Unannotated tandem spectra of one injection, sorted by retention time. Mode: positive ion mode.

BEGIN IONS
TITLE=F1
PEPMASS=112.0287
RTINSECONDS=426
90.0181 105
93.0208 318
94.0221 82
99.0202 110
110.0123 58
112.0282 999
END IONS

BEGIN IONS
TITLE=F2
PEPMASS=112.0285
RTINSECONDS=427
84.0154 138
90.0101 42
90.9485 40
93.0199 64
98.0279 64
99.0170 64
102.0258 119
103.0097 38
106.0277 59
112.0282 999
END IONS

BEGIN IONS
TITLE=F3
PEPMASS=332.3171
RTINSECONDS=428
95.0858 50
139.0067 37
149.0625 43
169.0256 40
176.9943 43
206.9826 46
223.0534 37
239.0986 35
249.0186 47
255.0773 53
263.0327 44
270.2794 260
285.1347 46
290.0628 47
304.1973 43
314.3085 94
330.2986 69
332.3188 999
END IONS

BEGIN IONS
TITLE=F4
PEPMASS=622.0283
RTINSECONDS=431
243.9415 48
276.2637 52
287.9498 40
324.2871 41
329.9638 46
331.9601 57
396.3124 89
413.9760 54
426.3242 210
427.3316 43
444.3218 40
455.9925 76
477.9969 39
540.0063 60
558.3599 47
606.3817 116
619.3984 33
622.0299 999
END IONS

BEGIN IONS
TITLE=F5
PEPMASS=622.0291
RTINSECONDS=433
289.9483 44
306.2820 44
331.9538 33
349.9713 30
393.9720 54
408.3152 53
426.3207 84
427.3208 29
444.3391 41
455.9949 50
475.9855 33
540.0035 70
558.0112 32
588.3832 42
589.3866 35
606.3821 48
620.4089 31
622.0298 999
END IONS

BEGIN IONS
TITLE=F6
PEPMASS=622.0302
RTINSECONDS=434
267.9408 36
268.9852 33
274.9289 35
282.2823 44
287.9474 56
290.9368 39
309.9518 36
396.3150 93
408.3128 37
426.3233 80
444.3311 49
455.9898 44
477.9867 41
540.0068 39
588.3715 34
606.3862 142
619.3984 57
622.0297 999
END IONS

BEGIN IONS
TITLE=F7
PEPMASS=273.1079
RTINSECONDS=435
117.0225 254
119.0848 923
131.0027 299
135.0792 397
139.0361 785
148.0411 968
149.0152 299
151.0508 236
167.0252 205
178.0582 571
181.0700 245
206.0721 847
219.2205 178
236.0913 999
245.0925 428
254.1041 339
269.0578 196
273.1091 932
END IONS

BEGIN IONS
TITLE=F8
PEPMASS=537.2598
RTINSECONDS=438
119.0852 900
120.0888 134
123.0547 999
124.0581 58
135.0803 221
281.1378 116
397.2097 32
415.2117 836
416.2154 276
417.2172 31
537.2563 32
END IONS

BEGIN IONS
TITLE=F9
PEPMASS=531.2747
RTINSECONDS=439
91.0565 36
111.0448 35
116.0701 31
117.0712 33
118.0851 119
119.0851 999
120.0884 104
133.0652 155
135.0840 47
263.1286 98
397.2048 48
437.1946 341
438.1993 92
439.2016 31
531.2719 271
END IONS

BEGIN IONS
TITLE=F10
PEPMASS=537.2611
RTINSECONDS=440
80.0511 40
118.0895 36
119.0859 805
120.0885 82
123.0553 999
135.0795 216
136.0845 70
173.0961 37
265.0678 30
281.1395 208
282.1385 38
415.2128 924
416.2152 190
417.2143 84
500.7605 31
END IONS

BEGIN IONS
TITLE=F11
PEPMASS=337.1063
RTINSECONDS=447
95.0852 68
130.9623 75
167.0273 85
171.1107 90
184.9859 64
245.0296 71
258.9850 68
267.0649 71
271.0381 66
276.0521 59
281.0927 66
288.0032 66
289.0820 71
299.0059 78
316.1374 61
335.1855 122
335.2185 205
337.1057 999
END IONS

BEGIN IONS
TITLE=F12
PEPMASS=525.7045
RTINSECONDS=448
86.0580 125
95.0865 105
145.0489 115
154.9421 163
188.0908 134
192.9565 120
239.0122 101
368.1994 105
385.2714 96
435.6692 132
444.6819 302
463.6556 120
503.1824 290
504.1891 204
507.7016 96
516.7008 304
521.2063 187
525.6998 999
END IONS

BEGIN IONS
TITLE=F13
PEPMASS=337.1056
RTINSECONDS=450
192.9729 118
206.0664 141
208.1734 115
232.0194 111
233.1828 130
240.0111 133
240.1156 89
241.9446 92
257.0166 141
264.0094 107
281.0603 148
282.9106 89
289.1743 118
289.9743 111
299.1868 118
335.1524 159
335.2203 548
337.1007 999
END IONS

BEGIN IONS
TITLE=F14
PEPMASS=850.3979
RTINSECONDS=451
119.0833 108
152.0709 84
166.0527 124
196.0638 110
220.0379 291
337.2744 88
385.2758 999
386.2787 476
387.2799 86
437.1909 604
438.1982 194
439.2040 123
466.1242 185
604.3031 232
670.3392 119
807.9989 274
846.1989 95
850.4023 640
END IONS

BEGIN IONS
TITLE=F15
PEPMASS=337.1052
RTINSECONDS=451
136.9857 88
145.1033 139
158.9214 118
162.0923 84
162.9489 80
167.0262 118
200.9736 101
203.0052 189
209.0212 97
224.1146 76
239.0630 84
299.9851 105
300.0831 105
303.1870 143
335.2159 151
335.2537 76
335.3049 113
337.1065 999
END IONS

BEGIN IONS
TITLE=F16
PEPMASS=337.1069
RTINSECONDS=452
99.0789 89
117.9943 89
145.0977 86
150.9946 129
166.9820 89
167.0429 83
178.9598 106
225.0144 76
240.0962 86
249.0123 86
254.9904 83
261.0670 83
265.9684 142
291.0129 86
294.9250 83
301.1125 142
335.2251 235
337.1052 999
END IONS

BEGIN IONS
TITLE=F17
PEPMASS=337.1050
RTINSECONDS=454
99.0210 108
99.9864 78
145.0994 85
149.0389 101
171.0769 59
176.0276 69
184.0705 65
201.0015 65
228.8813 85
243.1389 59
245.0053 101
246.9101 52
285.0573 78
293.9967 82
296.0977 69
312.9385 52
318.0926 121
337.1069 999
END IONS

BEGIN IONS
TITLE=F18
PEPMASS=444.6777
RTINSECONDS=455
86.0595 84
99.0269 64
136.9321 126
172.9506 132
184.0715 55
187.0995 55
187.1542 73
188.0986 100
210.9660 59
239.9993 66
313.1175 57
316.1295 66
337.2014 62
413.0974 71
415.0254 68
435.6858 98
436.1670 98
444.6785 999
END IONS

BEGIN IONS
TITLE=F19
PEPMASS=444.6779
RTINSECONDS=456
86.0609 88
118.9150 62
136.9319 104
149.0126 81
154.9443 82
175.1520 93
188.0889 148
228.9805 94
239.9923 104
245.0684 62
257.9971 102
294.0051 79
314.0290 85
367.2016 67
414.6718 70
435.6819 135
436.1755 117
444.6773 999
END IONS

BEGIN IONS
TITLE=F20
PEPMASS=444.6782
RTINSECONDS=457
136.9320 408
154.9444 381
184.0779 172
188.0924 189
192.9234 128
206.0969 162
210.9688 213
215.9975 128
217.0630 132
228.9776 233
239.9981 230
252.9845 182
283.1105 132
302.2874 135
367.1961 321
387.0896 128
435.6671 307
444.6752 999
END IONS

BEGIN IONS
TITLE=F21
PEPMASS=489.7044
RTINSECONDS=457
95.0875 133
119.0820 76
184.0750 693
210.9677 88
235.0546 82
313.2654 78
314.0317 122
380.0467 97
399.2698 72
408.6891 97
409.1883 99
444.6792 401
445.1758 221
445.7963 93
467.2128 72
480.6936 84
481.2148 107
489.7012 999
END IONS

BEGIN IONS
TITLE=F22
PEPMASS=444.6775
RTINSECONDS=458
99.0613 114
161.1353 232
176.9456 100
184.0734 129
187.1554 114
239.9919 195
263.9927 103
306.0785 118
311.2302 103
313.1374 170
354.6614 133
367.1983 118
368.1606 129
386.1612 199
400.3699 144
435.6733 155
443.1531 114
444.6765 999
END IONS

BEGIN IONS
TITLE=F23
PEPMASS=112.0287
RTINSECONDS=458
82.9800 117
88.0214 143
90.0155 147
93.0200 195
97.0245 112
99.0173 65
100.0146 138
108.0110 121
109.0210 156
109.0389 151
112.0280 999
END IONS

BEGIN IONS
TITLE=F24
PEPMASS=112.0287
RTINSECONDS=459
87.0055 113
88.0050 162
88.0217 60
93.0197 471
97.0118 77
97.0243 186
99.0204 113
102.0246 109
103.0235 137
106.0156 155
108.0127 60
109.0264 102
110.0181 46
112.0270 999
END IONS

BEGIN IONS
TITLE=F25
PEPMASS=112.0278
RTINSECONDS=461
88.9537 70
93.0188 539
94.0046 73
97.0090 130
106.0125 65
110.0169 87
112.0290 999
END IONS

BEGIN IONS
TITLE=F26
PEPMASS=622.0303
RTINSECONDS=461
119.0823 49
171.9514 37
184.0794 35
212.9179 39
228.9078 41
245.9402 78
246.9200 36
289.9504 52
303.8092 36
331.9643 42
349.9654 39
361.2737 247
393.9749 48
475.9940 52
540.0016 65
558.0041 36
592.4416 70
622.0322 999
END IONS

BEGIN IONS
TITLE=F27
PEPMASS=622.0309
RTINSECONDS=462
184.0768 28
210.9211 31
250.9130 26
267.9462 42
285.9500 26
289.9439 37
361.2782 164
362.2770 23
393.9654 37
411.9850 24
415.9780 28
455.9900 43
475.9953 42
477.9903 35
539.9445 24
540.0080 103
558.0142 55
622.0267 999
END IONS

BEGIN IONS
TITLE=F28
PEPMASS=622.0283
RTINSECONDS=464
136.0078 27
179.0482 36
191.1779 42
241.1915 29
243.9405 46
266.9812 25
269.9837 27
287.9488 37
290.9318 36
361.2736 159
362.2876 54
383.1409 31
455.9844 55
475.9941 26
477.9964 25
540.0081 98
610.3074 29
622.0281 999
END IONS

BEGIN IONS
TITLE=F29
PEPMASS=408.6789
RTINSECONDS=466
86.0595 158
104.0718 63
136.9309 58
154.9424 111
160.1151 44
188.0816 68
228.9826 54
239.9993 62
246.9881 47
258.0075 119
311.2000 81
314.0348 68
314.2890 41
331.2083 47
353.1492 53
399.6777 106
400.1736 83
408.6783 999
END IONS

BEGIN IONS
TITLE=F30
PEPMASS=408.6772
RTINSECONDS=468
86.0608 248
115.0404 117
154.9410 128
184.0764 168
188.0937 248
190.9618 175
201.0437 120
210.9688 120
221.9866 175
239.9981 146
240.9828 142
246.9963 164
313.2796 131
315.2869 117
363.6523 124
390.6653 142
399.6748 248
408.6720 999
END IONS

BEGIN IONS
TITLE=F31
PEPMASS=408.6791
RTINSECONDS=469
113.0436 145
118.9252 136
120.0932 136
125.1223 123
147.1117 123
161.8987 196
165.1666 166
172.9564 196
188.0935 187
210.9772 132
239.9956 225
261.9960 136
275.9985 162
294.2086 149
314.0309 280
357.1180 162
406.2472 128
408.6768 999
END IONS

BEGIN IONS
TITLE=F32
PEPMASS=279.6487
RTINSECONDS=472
77.0024 339
86.0915 220
130.9993 254
154.9454 195
156.9555 195
157.0072 279
180.9551 390
181.0242 449
184.0732 821
184.9812 203
203.1024 203
206.9720 229
223.0975 195
234.9938 203
237.0871 262
240.1006 999
252.1454 372
261.1357 212
END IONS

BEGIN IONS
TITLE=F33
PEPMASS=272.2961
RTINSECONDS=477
95.0873 31
114.9884 43
135.9655 29
136.9273 31
154.9385 37
172.9474 79
174.9411 33
184.0741 42
210.9712 28
212.9984 29
228.9767 28
230.1408 33
230.2522 40
251.0311 29
254.2882 99
255.2713 36
272.2928 999
END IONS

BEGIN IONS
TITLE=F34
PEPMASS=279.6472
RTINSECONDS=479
104.1070 999
124.9994 191
131.0034 152
133.0673 236
136.9321 141
149.0308 132
162.9470 115
163.1341 141
172.9538 214
180.9589 200
184.0761 357
190.9653 152
213.8857 101
228.9816 298
240.1029 124
246.9934 118
250.1113 279
271.1448 121
END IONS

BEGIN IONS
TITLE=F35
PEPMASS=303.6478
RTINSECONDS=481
79.0526 127
81.0690 138
86.0949 400
93.0700 165
104.1044 323
112.9923 250
133.0670 261
149.0130 192
154.9409 238
172.9510 146
180.9612 211
181.0548 131
184.0740 999
191.0377 142
238.0787 131
240.0971 188
254.9930 173
265.1081 135
END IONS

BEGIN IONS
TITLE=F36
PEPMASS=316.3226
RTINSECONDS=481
149.0620 51
267.1520 18
296.2960 592
297.2994 205
298.3220 25
314.3062 525
316.3220 999
END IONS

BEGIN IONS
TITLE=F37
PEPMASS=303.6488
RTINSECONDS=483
104.0845 204
104.1088 381
130.9400 204
136.9413 217
162.0202 223
167.0213 348
175.1795 223
184.0751 999
198.9688 335
211.0800 197
213.0029 184
228.9823 335
240.0883 322
245.0315 184
254.9892 184
265.1133 315
267.1436 283
284.2783 250
END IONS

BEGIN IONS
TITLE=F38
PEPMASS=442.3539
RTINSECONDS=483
83.0883 16
85.0271 159
123.1190 29
145.0514 22
152.0625 20
184.0756 18
237.0110 15
239.2329 23
240.0069 21
241.7364 18
337.2046 23
338.9297 16
358.7773 16
395.1558 15
399.7764 15
408.7546 15
440.3283 20
442.3558 999
END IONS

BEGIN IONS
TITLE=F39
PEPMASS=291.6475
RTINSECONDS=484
81.0688 736
112.9911 876
118.9215 824
135.0318 578
136.9312 438
141.0074 999
149.1391 631
154.9240 421
157.1044 438
159.0293 473
162.9423 491
171.0388 561
183.1509 666
184.0744 947
211.0022 421
211.0711 473
241.1176 473
247.0552 508
END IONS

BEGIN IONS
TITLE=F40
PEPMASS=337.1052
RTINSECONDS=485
81.0709 91
125.0009 143
131.0008 97
153.0912 64
181.0920 149
184.0020 52
196.9421 91
208.9764 100
212.0286 76
233.0320 52
241.1557 73
279.0231 52
289.1403 55
292.1499 171
301.1538 104
310.8861 128
335.2703 79
337.1054 999
END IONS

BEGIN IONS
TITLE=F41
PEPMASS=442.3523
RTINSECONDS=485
85.0294 47
86.0969 34
148.0955 31
184.0700 70
189.0042 31
250.1145 28
280.1209 30
313.6686 30
341.7406 29
352.9857 30
368.0397 29
377.6646 60
380.9355 32
398.9922 33
399.7687 29
404.9423 33
408.7822 43
442.3541 999
END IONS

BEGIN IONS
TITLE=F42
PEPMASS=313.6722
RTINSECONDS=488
86.0910 132
89.0436 136
95.0874 107
149.0605 151
167.0523 110
172.9581 107
180.9555 92
184.0775 202
240.0990 430
255.9941 129
268.1563 92
277.1342 110
284.1397 132
295.8075 107
296.2926 584
297.3075 95
300.3221 95
313.6696 999
END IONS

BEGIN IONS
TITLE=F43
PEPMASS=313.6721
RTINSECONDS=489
125.0027 146
149.0608 256
184.0745 313
185.0752 123
198.9554 133
221.0196 137
224.1136 107
240.1025 316
241.1053 143
244.1653 117
248.8054 113
267.8775 113
268.1473 110
277.1556 200
286.1640 233
296.3000 363
297.3018 150
313.6710 999
END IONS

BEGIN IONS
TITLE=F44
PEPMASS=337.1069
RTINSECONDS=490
119.0874 62
126.0244 62
128.0641 74
163.0359 87
167.0973 67
184.0788 114
190.9170 54
190.9680 52
196.0759 67
197.9759 69
248.1774 57
257.1368 59
258.0523 77
263.0112 52
287.9226 57
290.0169 69
293.1448 67
337.1048 999
END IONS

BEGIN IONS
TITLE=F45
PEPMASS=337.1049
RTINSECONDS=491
136.9313 100
154.0635 88
161.9611 97
169.0063 68
179.0873 85
181.0272 68
186.9902 83
195.0997 80
240.0995 88
263.0093 80
267.0720 68
283.0477 88
293.1206 77
295.2291 74
303.0240 74
305.6888 94
314.8937 83
337.1055 999
END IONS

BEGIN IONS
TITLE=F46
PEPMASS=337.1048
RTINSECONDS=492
97.0111 94
121.1053 76
195.1304 105
228.9803 87
231.0021 141
244.9059 87
247.0296 94
259.0228 87
261.0569 69
262.0731 151
293.1604 76
304.0644 119
314.1301 94
317.0086 83
317.0970 94
321.0298 83
335.2354 65
337.1051 999
END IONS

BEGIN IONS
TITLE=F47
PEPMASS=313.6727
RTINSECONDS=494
104.1056 102
125.0005 94
130.9964 98
136.9290 176
167.0278 141
172.9558 153
180.9564 96
184.0731 223
188.9900 80
210.9719 82
228.9782 106
240.0488 86
240.1017 76
247.3065 74
259.0464 74
277.1547 215
286.1610 545
313.6745 999
END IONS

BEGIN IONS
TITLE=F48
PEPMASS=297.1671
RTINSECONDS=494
86.0918 656
95.0799 418
104.1093 462
123.1184 716
131.0038 477
160.0273 671
213.9576 447
228.9772 656
237.9947 597
240.2447 731
240.9195 447
255.9914 701
268.1379 492
270.9664 656
274.0132 910
280.3054 432
289.1751 492
294.1494 999
END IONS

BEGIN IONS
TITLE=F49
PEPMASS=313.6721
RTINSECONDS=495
104.1081 152
112.9917 72
124.9985 113
131.0058 77
167.0461 177
184.0742 345
210.9691 85
228.9776 129
230.9795 52
252.9773 60
255.9974 51
268.1578 124
277.1580 597
282.9366 75
286.1601 157
293.1420 90
297.1596 100
313.6721 999
END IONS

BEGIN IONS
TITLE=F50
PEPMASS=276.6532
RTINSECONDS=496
101.0608 457
112.9907 339
123.1134 728
125.0001 999
150.0128 406
151.1499 339
154.9414 356
167.0500 576
169.0472 406
173.1332 457
176.0498 474
184.0725 948
196.9274 390
203.1116 406
217.1245 356
266.1142 356
267.8627 339
274.0146 474
END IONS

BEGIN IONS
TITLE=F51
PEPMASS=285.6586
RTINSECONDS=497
101.0553 298
131.0039 373
136.9334 581
148.1151 306
153.9447 418
158.0331 403
162.9488 283
165.0731 216
184.0736 999
216.9832 201
226.0227 201
253.1664 224
267.8547 462
268.1440 306
269.7280 224
276.7731 194
276.8687 246
277.1542 716
END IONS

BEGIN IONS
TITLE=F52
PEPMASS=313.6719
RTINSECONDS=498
104.1091 127
149.0099 73
167.0439 142
184.0715 254
198.9680 67
244.0291 86
253.9117 67
254.9990 63
267.7394 82
270.2299 63
276.8889 61
277.1569 427
286.1621 183
288.1584 76
291.0790 67
295.1899 61
297.1609 76
313.6722 999
END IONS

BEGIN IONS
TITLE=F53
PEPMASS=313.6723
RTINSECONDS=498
95.0861 95
104.1055 96
130.0276 53
136.9334 129
149.0126 117
149.0588 143
167.0491 75
184.0745 265
210.9650 55
216.9755 71
228.9727 84
240.0992 88
255.9987 61
276.7315 61
277.1578 316
286.1587 96
297.1664 111
313.6725 999
END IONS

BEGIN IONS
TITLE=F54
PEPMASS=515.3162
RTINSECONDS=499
86.0977 77
104.1072 675
124.9999 50
146.9826 150
172.9518 33
180.9568 72
184.0725 56
198.9698 67
216.9772 49
313.2751 180
449.2050 37
459.2497 687
460.2514 159
461.2656 34
475.2213 37
478.3294 111
479.3299 39
515.3166 999
END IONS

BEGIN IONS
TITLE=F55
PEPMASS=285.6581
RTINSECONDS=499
82.0635 337
85.1026 294
95.0851 358
104.1084 326
136.9330 231
148.0891 526
148.1132 999
163.1206 252
180.9484 252
184.0715 547
192.9869 252
198.2228 252
225.0430 337
244.9866 242
246.0524 242
254.9968 337
258.0456 252
268.1527 778
END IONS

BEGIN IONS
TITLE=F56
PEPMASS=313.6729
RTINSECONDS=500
86.0980 136
104.1107 189
124.9990 211
131.0051 159
139.0374 106
149.0155 117
167.0363 131
184.0716 250
228.9858 109
229.9849 106
231.0917 114
246.9916 131
270.2290 106
277.1535 342
277.9503 114
286.1648 209
295.1732 109
313.6734 999
END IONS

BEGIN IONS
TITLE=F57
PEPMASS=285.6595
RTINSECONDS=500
104.1068 978
113.0544 680
136.9304 468
148.1108 510
159.0585 617
160.0735 489
167.0381 595
184.0738 553
205.1800 553
212.0086 553
215.0216 489
216.9790 850
224.1172 617
228.9874 617
246.9905 468
258.0370 595
277.1538 893
277.3203 999
END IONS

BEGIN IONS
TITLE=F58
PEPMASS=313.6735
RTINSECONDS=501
83.0876 102
107.0826 95
123.1137 151
131.0085 135
149.0090 112
149.0601 210
184.0703 158
197.1263 105
212.9797 89
232.9706 184
254.9987 95
263.1806 105
267.1206 105
268.1465 99
277.1543 371
278.1572 89
286.1176 102
313.6714 999
END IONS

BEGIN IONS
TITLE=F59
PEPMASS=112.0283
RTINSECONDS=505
87.0003 104
88.0214 83
93.0202 153
96.0092 83
97.0096 288
99.0239 162
106.0153 110
110.0180 107
112.0270 999
END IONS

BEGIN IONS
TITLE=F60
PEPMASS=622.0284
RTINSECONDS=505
184.0769 148
229.9254 26
230.9260 33
245.9332 32
247.9337 34
287.9511 32
288.9327 28
289.9404 26
307.7183 25
331.9621 38
393.9705 26
475.9957 31
540.0034 48
551.8095 26
588.9707 31
619.3659 55
620.3564 37
622.0285 999
END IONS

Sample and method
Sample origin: Mus musculus
Mass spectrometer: maXis
Preparation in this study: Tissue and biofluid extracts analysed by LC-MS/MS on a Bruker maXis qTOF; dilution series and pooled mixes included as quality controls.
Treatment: poly I:C, no Streptococcus
Material: fetal liver
Dataset: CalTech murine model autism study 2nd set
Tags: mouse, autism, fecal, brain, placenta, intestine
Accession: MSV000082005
